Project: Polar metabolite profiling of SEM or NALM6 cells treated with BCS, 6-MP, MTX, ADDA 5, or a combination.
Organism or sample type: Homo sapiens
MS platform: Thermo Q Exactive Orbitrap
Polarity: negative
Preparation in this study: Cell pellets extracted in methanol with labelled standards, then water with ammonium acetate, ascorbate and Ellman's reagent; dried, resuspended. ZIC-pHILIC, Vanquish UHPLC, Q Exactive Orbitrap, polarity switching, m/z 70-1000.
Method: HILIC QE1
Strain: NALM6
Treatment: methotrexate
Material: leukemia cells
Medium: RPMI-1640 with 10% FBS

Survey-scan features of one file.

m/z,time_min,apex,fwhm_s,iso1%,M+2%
257.960,4.38,4.7e6,11,-,-
394.924,4.38,3.0e6,6,-,-
91.728,4.38,2.5e6,13,-,-
228.008,4.38,1.7e6,16,-,-
278.999,4.38,1.4e6,6,-,-
237.977,4.38,1.3e6,10,-,-
73.017,4.41,5.3e6,8,-,-
215.995,4.41,5.1e6,6,-,-
154.004,4.41,4.0e6,6,-,-
87.995,4.41,3.9e6,10,-,-
118.027,4.41,3.8e6,6,-,-
164.989,4.41,2.6e6,6,-,-
156.001,4.41,1.6e6,6,-,-
246.975,4.41,1.3e6,8,-,-
305.979,4.41,1.0e6,6,-,-
257.948,4.41,1.0e6,8,-,-
395.030,4.41,8.8e5,10,-,-
277.995,4.43,7.0e6,10,-,-
257.963,4.44,5.4e6,6,-,-
257.870,4.44,2.9e6,9,-,-
174.002,4.44,2.5e6,6,-,-
88.105,4.44,2.5e6,6,-,-
395.172,4.44,1.6e6,13,-,-
88.108,4.44,1.2e6,6,-,-
279.991,4.44,1.0e6,5,-,-
303.007,4.44,7.9e5,5,-,-
230.976,4.44,7.8e5,5,-,-
426.955,4.45,3.8e6,5,-,-
230.995,4.45,1.8e6,3,-,-
76.988,4.46,5.7e6,6,-,-
306.967,4.46,4.9e6,5,-,-
154.981,4.46,2.4e6,10,-,-
139.023,4.46,2.4e6,6,-,-
243.990,4.46,2.0e6,6,-,-
244.008,4.46,2.0e6,3,-,-
168.046,4.46,2.0e6,6,-,-
220.974,4.46,1.7e6,5,-,-
394.759,4.46,1.5e6,11,-,-
345.002,4.46,1.4e6,5,-,-
274.001,4.46,1.2e6,4,-,-
302.015,4.46,1.1e6,8,-,-
261.663,4.48,1.6e6,13,-,-
395.023,4.48,1.1e6,6,-,-
396.934,4.48,9.0e5,8,-,-
262.989,4.49,2.7e6,11,-,-
147.030,4.49,2.0e6,8,-,-
105.020,4.49,1.3e6,8,-,-
153.991,4.54,4.2e6,11,-,-
258.016,4.54,1.2e6,10,-,-
262.984,4.54,1.2e6,5,-,-
256.069,4.54,8.7e5,6,-,-
322.980,4.56,3.6e6,11,-,-
626.953,4.56,1.0e6,6,-,-
232.986,4.57,2.0e6,16,-,-
641.945,4.59,6.4e6,8,-,-
625.950,4.62,5.3e6,3,-,-
394.915,4.62,2.5e6,11,-,-
394.924,4.62,2.3e6,6,-,-
247.978,4.62,2.0e6,12,-,-
167.989,4.62,1.9e6,10,-,-
244.008,4.62,1.9e6,6,-,-
309.993,4.62,1.8e6,5,-,-
593.960,4.62,1.4e6,5,-,-
274.001,4.62,1.2e6,6,-,-
307.014,4.62,1.1e6,6,-,-
212.984,4.65,7.2e6,8,-,-
228.979,4.65,6.9e6,6,-,-
171.015,4.65,6.8e6,8,-,-
175.010,4.65,6.5e6,8,-,-
138.002,4.65,5.9e6,14,-,-
307.004,4.65,5.5e6,6,-,-
154.985,4.65,5.3e6,10,-,-
225.997,4.65,4.3e6,6,-,-
188.984,4.65,4.2e6,10,-,-
78.906,4.65,4.2e6,8,-,-
259.972,4.65,4.2e6,11,-,-
258.008,4.65,4.0e6,6,-,-
154.981,4.65,3.8e6,8,-,-
174.002,4.65,3.8e6,11,-,-
228.997,4.65,3.8e6,14,-,-
154.963,4.65,3.7e6,8,-,-
306.971,4.65,3.4e6,5,-,-
177.979,4.65,3.4e6,11,-,-
233.977,4.65,3.1e6,8,-,-
120.999,4.65,3.0e6,8,-,-
226.009,4.65,3.0e6,4,-,-
212.018,4.65,3.0e6,11,-,-
123.986,4.65,2.9e6,11,-,-
192.979,4.65,2.4e6,8,-,-
176.984,4.65,2.3e6,8,-,-
147.015,4.65,1.6e6,8,-,-
170.980,4.65,1.6e6,8,-,-
237.977,4.65,1.4e6,8,-,-
286.972,4.65,1.3e6,6,-,-
310.977,4.65,1.3e6,17,-,-
256.069,4.65,1.2e6,5,-,-
348.013,4.65,9.2e5,6,-,-
351.011,4.65,8.2e5,11,-,-
288.976,4.65,7.3e5,8,-,-
215.995,4.67,7.2e6,10,-,-
185.969,4.67,6.2e6,8,-,-
277.996,4.67,5.9e6,5,-,-
162.002,4.67,5.8e6,8,-,-
98.743,4.67,5.4e6,8,-,-
278.984,4.67,5.1e6,11,-,-
87.997,4.67,5.1e6,11,-,-
261.975,4.67,4.7e6,15,-,-
154.996,4.67,4.1e6,11,-,-
87.995,4.67,4.0e6,11,-,-
164.989,4.67,3.9e6,14,-,-
214.987,4.67,3.8e6,8,-,-
208.974,4.67,3.7e6,8,-,-
234.970,4.67,3.7e6,12,-,-
277.990,4.67,3.7e6,9,-,-
134.007,4.67,3.7e6,8,-,-
126.986,4.67,3.5e6,11,-,-
236.969,4.67,3.5e6,11,-,-
202.987,4.67,3.4e6,8,-,-
426.956,4.67,3.1e6,5,-,-
256.974,4.67,2.6e6,7,-,-
262.983,4.67,2.4e6,4,-,-
88.105,4.67,2.4e6,11,-,-
219.982,4.67,2.3e6,8,-,-
189.979,4.67,2.2e6,8,-,-
426.938,4.67,2.0e6,10,-,-
243.990,4.67,2.0e6,11,-,-
263.972,4.67,1.6e6,8,-,-
241.974,4.67,1.5e6,15,-,-
76.748,4.67,1.5e6,6,-,-
246.970,4.67,1.4e6,5,-,-
321.985,4.69,5.5e6,5,-,-
398.957,4.69,4.5e6,6,-,-
391.345,4.69,8.5e5,5,-,-
398.636,4.69,7.6e5,5,-,-
171.988,4.70,7.0e6,25,-,-
198.002,4.70,4.4e6,8,-,-
155.976,4.70,4.4e6,19,-,-
220.974,4.70,3.1e6,6,-,-
91.727,4.70,2.2e6,11,-,-
490.455,4.70,1.3e6,9,-,-
345.002,4.70,1.1e6,6,-,-
364.062,4.73,1.2e6,8,-,-
625.949,4.77,4.8e6,4,-,-
226.009,4.77,1.5e6,10,-,-
437.049,4.77,1.1e6,8,-,-
382.985,4.77,8.5e5,13,-,-
413.084,4.78,2.1e6,5,-,-
274.980,4.81,6.1e6,5,-,-
258.000,4.81,5.0e6,4,-,-
436.046,4.81,4.5e6,5,-,-
333.043,4.81,4.1e6,7,18,-
350.009,4.81,2.4e6,11,-,-
256.975,4.81,2.0e6,3,-,-
123.009,4.81,2.0e6,34,-,-
262.983,4.81,1.4e6,5,-,-
173.008,4.81,1.2e6,6,-,-
395.016,4.81,1.1e6,10,-,-
348.012,4.81,7.3e5,5,-,-
381.981,4.83,5.2e6,9,-,-
625.950,4.83,3.8e6,12,-,-
366.971,4.83,1.5e6,39,-,-
272.003,4.86,4.5e6,3,-,-
233.030,4.86,3.0e6,3,-,-
183.000,4.86,1.1e6,5,-,-
586.993,4.88,3.2e6,9,22,-
594.979,4.88,1.9e6,7,20,-
416.947,4.89,3.0e6,11,15,-
812.920,4.89,3.0e6,5,41,-
351.012,4.89,2.8e6,6,16,6
382.966,4.89,2.3e6,6,-,-
759.970,4.89,2.1e6,6,-,-
336.021,4.89,2.0e6,6,-,-
274.000,4.89,1.9e6,15,-,-
249.062,4.89,1.7e6,18,15,-
347.043,4.89,1.6e6,6,13,-
367.007,4.89,1.5e6,5,12,-
794.937,4.89,1.4e6,5,-,-
306.020,4.89,1.4e6,5,23,-
171.015,4.89,1.1e6,6,-,-
185.969,4.89,1.1e6,8,-,-
337.013,4.89,9.7e5,8,-,-
460.961,4.89,9.7e5,8,-,-
139.994,4.89,8.2e5,10,-,-
154.002,4.89,8.1e5,6,-,-
277.990,4.89,6.7e5,6,-,-
305.052,4.89,6.5e5,6,-,-
343.967,4.89,6.0e5,8,-,-
432.921,4.89,5.9e5,6,-,-
261.062,4.89,5.9e5,8,-,-
263.998,4.89,5.8e5,5,-,-
183.971,4.89,5.8e5,6,-,-
123.986,4.89,5.6e5,6,-,-
346.047,4.89,5.5e5,5,-,-
271.035,4.89,5.5e5,5,-,-
321.001,4.89,5.2e5,8,-,-
151.051,4.89,5.0e5,35,-,-
165.067,4.89,4.9e5,27,-,-
173.026,4.89,4.9e5,6,-,-
383.056,4.89,4.8e5,6,-,-
242.176,4.89,4.5e5,6,-,-
